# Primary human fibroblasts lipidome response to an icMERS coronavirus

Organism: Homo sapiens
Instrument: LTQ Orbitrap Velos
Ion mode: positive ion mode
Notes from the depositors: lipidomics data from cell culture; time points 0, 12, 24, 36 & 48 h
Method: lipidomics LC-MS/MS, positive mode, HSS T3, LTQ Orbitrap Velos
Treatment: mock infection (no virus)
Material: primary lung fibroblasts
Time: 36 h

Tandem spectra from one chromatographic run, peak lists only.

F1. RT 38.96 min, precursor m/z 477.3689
345.3211 8
375.3943 8
399.3573 8
417.1803 24
419.3823 17
420.4319 7
431.6545 20
432.4511 27
433.4771 6
434.2709 8
441.2500 7
459.4469 100
460.3575 50
468.7992 18

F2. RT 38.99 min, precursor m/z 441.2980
227.2468 12
269.2891 22
283.2741 22
295.0277 13
315.2281 88
357.3182 17
367.2783 15
381.3962 16
385.3488 31
395.7793 24
405.1468 21
413.6714 21
423.3661 100
424.4832 68

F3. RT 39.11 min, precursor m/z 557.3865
173.1107 8
310.2976 9
346.3611 8
394.7633 9
427.2198 8
444.0949 15
498.8925 9
499.4940 9
501.3914 17
514.5060 8
525.5184 10
539.4973 100
540.5370 97
549.0773 34

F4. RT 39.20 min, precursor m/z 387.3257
173.0452 12
175.0102 2
187.0649 2
201.0426 100
201.9348 4
217.2258 4
219.1602 8
243.2681 4
269.2290 2
331.2705 10
351.2764 5
352.4028 16
369.4218 22
370.4262 47

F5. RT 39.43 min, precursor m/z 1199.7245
589.1283 19
834.7906 21
843.5897 7
857.3759 6
865.8375 16
870.2032 14
886.9293 16
927.6915 5
928.8611 27
1016.2319 7
1017.6453 7
1114.8231 39
1118.0321 17
1181.8158 100

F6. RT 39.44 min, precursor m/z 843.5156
120.9660 41
176.8595 3
176.9902 4
184.0733 44
195.0033 13
283.0192 10
339.2891 100
361.2709 9
385.2736 67
407.2553 82
459.2483 53
487.2304 4
505.2329 89
561.4970 3

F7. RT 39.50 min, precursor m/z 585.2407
211.1949 19
214.1669 5
340.1342 13
369.4077 3
443.7531 4
472.5037 7
499.6930 5
500.5861 3
529.3683 3
548.6965 3
549.3861 4
567.5472 48
568.4136 100
576.7985 4

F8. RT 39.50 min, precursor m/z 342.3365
155.9759 4
197.8439 4
282.3161 18
311.2946 34
342.3409 100

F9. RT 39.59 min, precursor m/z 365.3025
121.0967 8
125.1256 8
151.1415 8
179.0796 15
191.0930 8
221.2597 8
267.2715 13
291.2054 7
305.1809 19
307.3173 7
309.2277 8
321.2482 11
347.3723 100
348.3934 18

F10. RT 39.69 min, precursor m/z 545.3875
154.1106 15
170.1660 19
451.4470 26
485.3253 17
487.4628 21
489.3551 19
499.5918 26
500.4320 55
509.7960 16
513.7906 17
527.4261 100
528.3294 33
537.0369 11
539.9114 18

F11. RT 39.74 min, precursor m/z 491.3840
270.3112 11
379.4294 12
389.4107 9
391.1614 11
393.3457 16
403.3892 11
431.4447 36
433.5131 30
434.5237 11
435.3308 14
465.9629 9
473.4926 100
474.4506 42
482.9862 23

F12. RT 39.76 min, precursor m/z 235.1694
118.0737 100
163.1204 5
165.1429 7
176.0200 2
177.0947 5
179.1125 15
191.1800 6
193.1039 10
199.2267 5
203.2340 4
207.1291 5
217.1404 17
217.9963 4
226.2420 3

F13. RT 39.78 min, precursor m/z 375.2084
263.0833 18
270.2405 1
319.1459 70
375.2082 100

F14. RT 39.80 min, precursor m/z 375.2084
135.1474 2
151.0867 2
166.1868 2
263.1216 4
290.0951 3
291.0706 2
315.0833 2
317.1755 4
319.1688 100
320.2330 9
357.4148 13
358.2641 6
359.1768 14
367.1556 2

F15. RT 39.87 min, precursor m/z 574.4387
181.0856 24
218.2167 26
313.3520 40
339.3809 49
340.3116 47
458.9297 32
489.0595 24
511.2976 29
513.9174 41
518.4213 66
530.2791 27
538.5289 23
556.4548 100
557.5038 31

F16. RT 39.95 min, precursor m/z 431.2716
98.9839 15
125.1326 2
149.0236 5
208.9530 5
210.9500 3
311.2601 1
311.2936 4
319.1456 14
375.2080 100
431.2703 13

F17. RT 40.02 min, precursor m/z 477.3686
289.2049 10
347.4293 6
377.4566 10
392.3572 6
417.3389 27
419.4321 5
421.4630 17
431.4058 9
432.4434 25
435.4037 7
436.3847 5
441.4565 17
459.3991 100
460.4113 49

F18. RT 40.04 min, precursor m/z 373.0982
123.0319 3
126.0752 3
149.0677 2
156.1714 3
185.1263 3
210.2486 3
237.9015 3
268.9954 18
273.8728 2
283.2628 6
285.0087 10
286.0111 8
287.0070 53
357.0674 100

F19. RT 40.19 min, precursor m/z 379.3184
95.0853 4
97.1008 3
109.1007 5
111.1168 3
123.1164 5
137.0972 2
137.1334 4
169.1199 2
171.1634 2
197.2464 2
229.0626 2
272.2209 2
379.3199 100

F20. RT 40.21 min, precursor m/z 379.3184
109.0641 5
123.1051 5
183.1576 5
197.1203 6
225.2726 6
249.2965 8
253.2646 7
281.3108 13
319.3203 6
321.2386 9
323.3099 6
361.4320 100
362.2382 10
370.7938 12

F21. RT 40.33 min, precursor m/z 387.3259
173.0710 8
191.1813 4
201.0953 100
202.1305 5
205.1410 3
219.1429 7
239.1227 2
241.1842 2
243.1971 3
245.1596 2
255.2234 2
261.2500 3
343.2953 3
369.2972 14

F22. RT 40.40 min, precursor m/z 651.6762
108.0078 5
146.8117 5
164.9202 8
184.0734 100
185.0775 14
307.1100 6
326.3419 73
363.1737 21
379.3686 4
381.4575 5
636.7966 5

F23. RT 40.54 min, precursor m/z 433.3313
85.0671 56
99.0822 18
127.0471 82
141.0684 85
148.9624 8
167.0035 7
275.0949 100
289.1573 75
293.1826 85
307.2188 43
321.1113 7
323.0208 3
415.2862 6
416.4527 3

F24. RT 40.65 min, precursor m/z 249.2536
118.0810 29
124.0282 1
132.1361 100
132.8423 3
151.1177 2
161.1511 4
176.1942 6
179.1813 2
181.1765 1
182.1062 1
205.2096 1
207.1266 2
231.1585 11
232.1127 1

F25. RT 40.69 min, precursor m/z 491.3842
123.0673 5
221.1754 5
291.3026 5
417.3574 6
430.7329 12
431.5190 14
435.2905 13
446.5045 5
447.4883 5
455.7141 12
459.4344 7
473.4582 100
474.4715 13
483.4316 26

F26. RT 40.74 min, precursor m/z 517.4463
251.1442 2
363.3325 17
364.3282 1
405.3467 100
406.2483 3
445.4608 4
461.3241 2
499.3693 2
502.4189 12

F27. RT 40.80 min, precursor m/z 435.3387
85.1026 33
127.1546 26
128.1039 22
141.1028 31
142.0815 24
275.2502 17
276.2705 19
277.2445 27
290.1231 22
291.2090 35
295.3364 21
309.2872 18
375.3857 19
417.4923 100

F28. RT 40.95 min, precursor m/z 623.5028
159.0669 24
201.2253 21
239.0569 14
286.3342 19
313.2891 100
337.3702 51
339.4111 39
539.3268 20
549.6136 14
563.4901 34
565.5345 21
605.5504 84
606.6067 14
615.4615 20

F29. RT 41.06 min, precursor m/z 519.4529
333.3982 4
363.4003 3
365.3986 13
390.3668 5
406.3623 58
407.4924 100
419.4636 2
431.5070 2
434.2344 5
459.5022 5
461.3433 5
462.2663 2
473.5728 3
483.4925 5

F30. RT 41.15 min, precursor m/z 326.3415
132.1664 12
175.0349 21
213.2670 12
251.0222 83
262.3288 7
266.3290 11
267.2775 17
268.2878 11
281.2968 9
282.2485 11
293.2646 9
298.3275 14
308.3126 100
309.3248 55

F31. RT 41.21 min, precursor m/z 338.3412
198.1626 5
212.1856 11
226.2765 8
240.2555 15
254.2481 16
265.2576 5
268.2509 13
279.2214 4
282.2971 13
292.3488 6
303.3173 44
320.3381 16
321.3378 100
338.3389 78

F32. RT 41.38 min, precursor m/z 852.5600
184.0642 16
287.0373 100
485.3438 12
540.3622 11
562.3740 10
765.6735 29
767.4991 20
775.9538 11
792.7489 11
793.6865 35
794.6672 15
821.5287 15
834.5771 41
852.5591 18

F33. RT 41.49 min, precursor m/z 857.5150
203.1527 2
265.1122 3
283.0085 100
441.3470 2
575.6450 37
597.5950 54
615.6561 9
621.4787 2
672.6906 2
770.6426 3
772.5505 5
783.7231 2
797.5321 2
839.7029 4

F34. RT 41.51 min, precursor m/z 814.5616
183.9315 37
437.3679 6
629.6334 84
690.6763 8
729.5889 5
730.4070 5
754.7293 8
755.9407 13
757.1230 6
757.7609 5
778.7990 13
780.6294 41
796.6328 100
797.7913 7

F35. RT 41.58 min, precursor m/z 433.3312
85.0375 39
99.1382 19
127.0148 67
141.0369 79
148.9409 9
167.0635 2
261.2718 1
275.0666 86
286.8465 1
289.0965 100
293.1676 26
307.1610 25
320.9679 3
415.4011 2

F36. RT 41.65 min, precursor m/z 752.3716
184.0408 100
185.1200 12
392.4051 12
526.7602 12
569.6481 27
629.4791 24
664.6220 12
665.6176 92
667.5568 23
671.3220 15
693.3746 72
716.5569 11
734.7453 16
735.6049 32

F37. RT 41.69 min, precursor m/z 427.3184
111.0367 6
128.9947 14
141.1315 8
185.1504 13
203.1594 10
217.1464 49
239.1282 7
269.1550 100
287.2669 34
297.2824 10
307.3064 56
308.2883 7
367.2577 12
410.4655 21

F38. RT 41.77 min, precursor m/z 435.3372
85.0400 80
99.0568 38
127.0778 65
141.1073 98
142.1538 64
275.2194 52
276.1838 78
277.2329 96
289.0988 54
290.1848 86
291.2597 83
309.3298 53
322.9949 36
417.4403 100

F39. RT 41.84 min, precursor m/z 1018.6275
856.6970 100
857.6543 37

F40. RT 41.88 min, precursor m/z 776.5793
184.0323 100
184.8206 2
392.3206 1
522.4859 2
591.6971 24
652.7798 4
653.7296 3
689.6872 5
690.7485 2
732.5247 2
747.4197 2
758.7089 28
759.6953 4
767.7150 1

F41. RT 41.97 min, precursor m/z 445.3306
85.0740 8
99.1122 5
139.1222 34
141.1251 23
149.0101 5
167.0155 5
287.2469 9
289.2019 20
305.1840 21
307.1840 73
401.1243 5
427.4473 35
429.1135 100
436.9554 8

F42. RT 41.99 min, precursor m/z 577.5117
237.2706 29
238.2784 44
265.3324 79
266.2668 49
323.2367 21
447.4343 17
501.4537 21
502.6785 27
517.3256 34
519.5109 30
559.6709 100
560.5732 56
568.8776 33
569.5948 17

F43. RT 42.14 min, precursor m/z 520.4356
321.2598 7
335.3725 4
398.3473 3
418.4701 4
433.3290 4
435.3560 4
460.4864 9
461.5229 3
463.2531 3
475.5581 6
476.8010 4
478.5775 4
503.4208 100
511.9157 3

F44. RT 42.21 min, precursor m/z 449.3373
123.1169 11
136.9437 4
151.1512 5
193.2305 4
291.2758 6
309.0564 3
375.2837 4
389.3530 6
403.4175 6
405.8239 6
413.7351 6
431.4502 100
432.5135 11
433.2778 3

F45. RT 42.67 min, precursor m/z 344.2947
147.0807 11
151.0406 8
197.1608 9
219.1677 14
244.1486 7
254.2557 58
270.2715 17
283.2733 41
286.2670 9
299.2037 12
316.3450 21
325.6631 16
327.4010 100
328.1370 9

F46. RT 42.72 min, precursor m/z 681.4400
546.8901 33
547.5579 31
558.6772 47
569.5953 39
598.0012 48
606.8936 32
618.7883 32
623.4966 54
625.5162 37
637.3294 83
646.7322 54
663.5948 83
664.3188 36
672.8926 100

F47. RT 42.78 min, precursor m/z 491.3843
118.0896 6
257.1226 6
372.2686 6
415.3529 7
417.4526 9
431.4584 31
433.4203 10
435.4364 9
446.3035 51
447.0727 7
449.4268 5
456.4958 6
473.4377 100
474.3833 14

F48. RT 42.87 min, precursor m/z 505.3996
165.0537 5
263.2480 7
277.1795 5
283.0944 6
351.3424 16
401.3045 4
417.3480 7
431.4424 7
445.3891 24
447.3413 12
449.4214 5
462.1890 5
487.4726 100
488.5003 6

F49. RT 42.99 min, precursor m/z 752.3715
184.0114 30
233.0621 14
267.1748 9
364.4021 11
384.3062 7
392.2900 11
606.6970 7
628.6060 12
665.4734 100
692.4321 8
693.5604 20
694.6747 19
734.5574 9
735.5810 24

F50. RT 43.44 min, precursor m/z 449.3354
85.1151 27
141.1327 25
142.1378 34
167.9666 9
289.2583 11
290.1701 22
291.1628 26
307.1968 28
308.2654 79
309.1999 75
329.3565 55
389.3932 14
421.5105 11
431.4633 100

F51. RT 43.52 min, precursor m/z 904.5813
287.0325 100
461.1932 12
599.6028 21
625.7059 50
675.5280 10
720.2424 37
723.7296 10
781.4822 13
819.5787 12
844.6718 16
878.5143 11
879.7208 32
886.8210 13
887.8144 26

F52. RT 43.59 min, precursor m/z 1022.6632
262.2648 15
518.6307 31
536.6180 21
587.5631 13
723.3732 14
736.3853 19
842.8102 13
860.4470 27
879.7511 29
924.7461 14
929.6507 12
985.3073 15
1004.8069 100
1005.7399 19

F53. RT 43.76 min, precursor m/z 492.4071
397.4665 1
433.4115 3
435.3994 1
437.3473 5
447.4040 16
448.3711 100
475.5060 12
476.4019 2

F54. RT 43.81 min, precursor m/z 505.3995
155.1443 7
265.2769 6
277.2449 14
349.2955 6
429.4594 6
435.3857 6
447.3596 14
459.6523 11
461.5227 10
469.3427 6
487.4112 100
488.4254 31
496.2794 10
497.0314 10

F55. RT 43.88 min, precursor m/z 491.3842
123.0998 7
359.4152 6
363.2879 8
375.3111 5
413.3928 5
421.6658 7
422.4501 8
431.5063 28
433.2997 7
446.3920 30
461.3300 9
473.4507 100
474.4837 24
482.8281 16

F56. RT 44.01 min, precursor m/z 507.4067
225.0163 8
253.0185 7
279.1895 8
359.3145 7
409.3845 8
447.2906 7
448.5382 17
449.3036 7
451.4152 8
471.5262 12
472.6997 9
489.4737 100
490.4960 20
495.4191 6

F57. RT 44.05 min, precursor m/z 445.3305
83.1022 10
139.0438 74
141.1036 39
287.2879 35
289.2608 41
305.3192 9
307.2134 39
323.7713 6
361.3299 4
385.4488 6
389.4262 6
427.4000 29
429.0813 100
437.0530 6

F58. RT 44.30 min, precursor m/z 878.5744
184.0923 18
287.0204 57
599.5435 14
651.2863 13
668.6472 12
698.5698 18
703.7731 20
787.8802 12
791.6396 100
792.5577 14
801.7228 12
826.5317 14
860.7421 33
872.6323 12

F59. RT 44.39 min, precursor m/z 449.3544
85.0632 38
99.0973 30
141.0455 100
142.0626 79
143.1435 18
149.0280 9
149.9881 7
289.1422 26
290.1631 66
291.1806 70
307.1971 20
308.2138 65
309.2086 86
431.4491 36

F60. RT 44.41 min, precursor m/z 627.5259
203.2057 4
204.1749 2
266.3344 2
269.2527 5
270.2425 10
271.2307 3
272.2203 2
337.2753 2
338.2833 3
339.3220 54
340.2914 100
341.3010 72
609.5613 5
610.3840 2

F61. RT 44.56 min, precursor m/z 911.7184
295.3146 4
339.3627 6
369.3727 11
575.7910 2
647.3726 2
649.7029 3
650.6525 2
651.6266 100
652.7498 5
825.6320 2
826.5780 17
827.6164 4
851.5495 3
893.7604 4

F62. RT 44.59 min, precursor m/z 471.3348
171.0050 3
172.0082 1
329.1720 13
330.1756 24
331.1785 6
471.3348 100

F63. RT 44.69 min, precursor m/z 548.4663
237.2961 31
239.2260 27
267.2919 19
313.3583 19
345.1844 19
348.3590 23
394.4534 16
463.4105 13
475.0978 13
488.5969 26
489.4616 20
530.4512 87
531.4851 100
540.0168 75

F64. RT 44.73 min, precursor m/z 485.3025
187.1172 15
295.1690 12
327.2332 21
329.3763 12
359.3123 27
411.4237 17
415.4778 13
425.4418 25
427.4222 44
449.4467 37
455.4889 13
457.3780 13
467.4894 100
468.5681 99

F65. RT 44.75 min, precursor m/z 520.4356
152.1411 7
283.2601 6
417.6978 8
447.5121 29
460.5280 12
461.3737 9
462.3672 8
464.5268 6
475.5352 7
476.2689 10
485.4414 5
492.5219 9
502.5564 79
503.3826 100

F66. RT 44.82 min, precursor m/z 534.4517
223.1444 12
404.4140 10
447.4016 13
449.3872 12
474.4717 18
476.4958 29
483.5703 10
489.5506 12
492.2950 11
499.5080 14
515.7532 11
516.6224 100
517.5490 58
525.5522 31

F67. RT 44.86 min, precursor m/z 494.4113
107.9976 23
128.9529 33
175.1189 27
202.1151 29
203.2110 24
276.1899 25
323.2988 25
365.1717 32
374.0829 26
439.2036 100
439.7712 27

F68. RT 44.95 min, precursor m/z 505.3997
137.9741 20
163.1046 31
305.3507 63
335.3665 44
349.2824 28
351.2700 41
389.4158 49
445.4236 100
456.4387 29
460.3233 21
470.4578 32
488.4046 50
489.2001 27
496.8688 65

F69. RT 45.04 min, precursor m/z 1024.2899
293.2924 2
340.0706 12
621.8318 2
650.3486 100
668.3670 57
670.0577 3
672.2606 2
824.2617 1
838.5171 1
919.6700 2
939.8461 2
961.8342 2
993.1370 2
1007.2691 7

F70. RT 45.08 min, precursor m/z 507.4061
225.1595 8
241.0190 9
271.1625 4
328.3200 4
367.3543 4
381.2830 4
447.4831 16
448.4696 15
449.6742 5
451.4858 5
461.6959 7
471.5338 9
477.4324 5
489.5548 100

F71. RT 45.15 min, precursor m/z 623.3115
151.0672 1
267.2473 62
322.0798 38
371.1744 4
565.5495 1
567.5653 2
604.3401 3
606.2059 100
606.8628 1
615.4712 1

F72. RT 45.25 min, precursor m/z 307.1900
57.0558 4
71.0298 8
85.0649 19
99.1138 9
141.0731 22
148.9697 100
166.9671 29
250.1476 1
251.1572 1
287.2357 1
288.3145 1
289.2266 21

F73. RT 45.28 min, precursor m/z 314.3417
83.0930 4
95.0893 3
117.0534 3
173.1040 2
228.9639 3
240.1935 5
255.3216 6
256.1322 3
258.2724 5
271.9037 4
278.2334 4
296.3042 100
297.3108 22
298.3528 4

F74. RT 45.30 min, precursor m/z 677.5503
124.9997 4
184.0735 100
185.0770 28
186.0777 12

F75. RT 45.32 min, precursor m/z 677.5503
184.0542 100
185.0295 35
186.0340 16
641.7310 1
659.7465 17

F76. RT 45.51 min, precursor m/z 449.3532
85.0448 35
99.0682 22
100.1000 16
141.0324 86
142.0419 66
143.0392 20
149.0029 5
289.2324 46
290.1660 88
291.1486 100
307.2804 6
308.1922 26
309.2766 35
431.5065 8

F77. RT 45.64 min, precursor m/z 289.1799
106.1187 55
107.0867 28
115.9406 10
141.0536 11
202.2144 24
203.1772 12
227.2402 26
230.1725 8
231.2746 28
243.2088 10
251.2250 8
257.1124 10
271.1803 100
271.9716 11

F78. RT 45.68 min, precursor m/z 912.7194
285.0955 17
313.0023 10
572.2723 11
624.9938 10
652.6835 100
672.9398 13
786.7486 13
825.7114 30
826.5027 22
827.6674 26
832.1345 14
852.6879 12
863.0517 12
894.6756 50

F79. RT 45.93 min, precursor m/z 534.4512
257.2442 8
435.0235 11
439.2971 8
447.4926 47
449.1636 12
458.2963 10
468.7721 8
474.3693 15
477.5213 10
479.4217 11
488.3512 12
490.0935 8
516.5092 100
517.5480 50

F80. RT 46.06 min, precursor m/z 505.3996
177.2253 35
207.2064 14
235.2753 21
305.3614 23
356.2186 15
385.3840 18
421.3498 18
440.6825 14
446.5463 14
447.4869 24
460.5196 35
461.3521 21
487.6508 100
496.9488 41

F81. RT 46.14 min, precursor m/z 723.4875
184.1375 48
364.4444 22
365.3771 20
495.5129 24
538.6093 100
599.6926 66
625.8055 27
647.6808 13
663.6410 18
664.6730 34
665.5853 70
678.8029 13
705.4982 56
706.6349 48

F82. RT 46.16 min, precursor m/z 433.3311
99.1258 13
127.0693 52
141.0831 57
148.9757 38
207.2474 3
275.1371 100
289.1678 84
293.1628 22
307.2321 24
321.0016 18
322.9695 13
415.4371 34
416.4426 11
424.9059 4

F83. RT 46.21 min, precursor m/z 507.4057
224.9857 7
242.9883 10
253.0936 7
447.3210 21
448.3621 21
449.3384 12
451.0880 21
461.3789 6
462.4594 19
465.4232 9
471.4033 13
489.4993 100
490.4436 23
498.4820 9

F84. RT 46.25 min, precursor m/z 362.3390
133.0264 30
136.0169 18
164.1017 13
166.2076 12
175.0930 20
221.2024 23
250.0412 48
251.1864 20
257.2542 12
288.1854 28
317.2643 33
335.2055 13
344.3177 100
346.2897 18

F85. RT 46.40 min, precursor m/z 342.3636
282.3273 100

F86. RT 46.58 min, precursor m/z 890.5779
286.9549 10
540.5559 9
722.6250 9
731.7586 7
750.6340 8
802.5268 11
803.7147 100
806.6785 7
813.5573 21
831.8013 79
832.6768 12
854.7936 11
872.9074 21
873.7294 12

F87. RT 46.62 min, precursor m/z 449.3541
99.0291 20
100.1311 11
141.0427 75
142.0957 63
143.1269 16
149.0276 6
150.0092 4
289.0845 45
290.1898 97
291.1905 100
307.1852 6
308.2082 26
309.2087 26
431.4922 20

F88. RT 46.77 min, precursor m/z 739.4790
205.1475 5
303.3422 5
419.2750 11
457.4260 7
475.3069 10
503.3647 27
598.6590 15
603.7374 13
615.7636 8
641.5693 10
679.6460 13
680.5444 100
681.6541 12
684.6602 4

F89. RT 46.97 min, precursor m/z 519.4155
123.0786 7
265.2043 8
385.4351 7
445.5260 11
456.7267 7
459.3150 8
461.2791 31
463.3956 47
475.5719 7
483.4723 7
501.5394 100
502.4741 8
510.1719 11
511.0399 10

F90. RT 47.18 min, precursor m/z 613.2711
137.0104 1
221.1674 1
239.1823 45
339.9894 22
593.9394 1
594.9010 4
596.2147 100

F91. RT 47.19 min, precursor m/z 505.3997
185.0629 7
193.0860 7
309.3305 8
387.4224 14
391.4030 10
401.4563 12
411.4060 7
445.4056 23
447.5344 7
458.5062 7
459.8842 16
487.3682 100
488.3565 35
496.8841 24
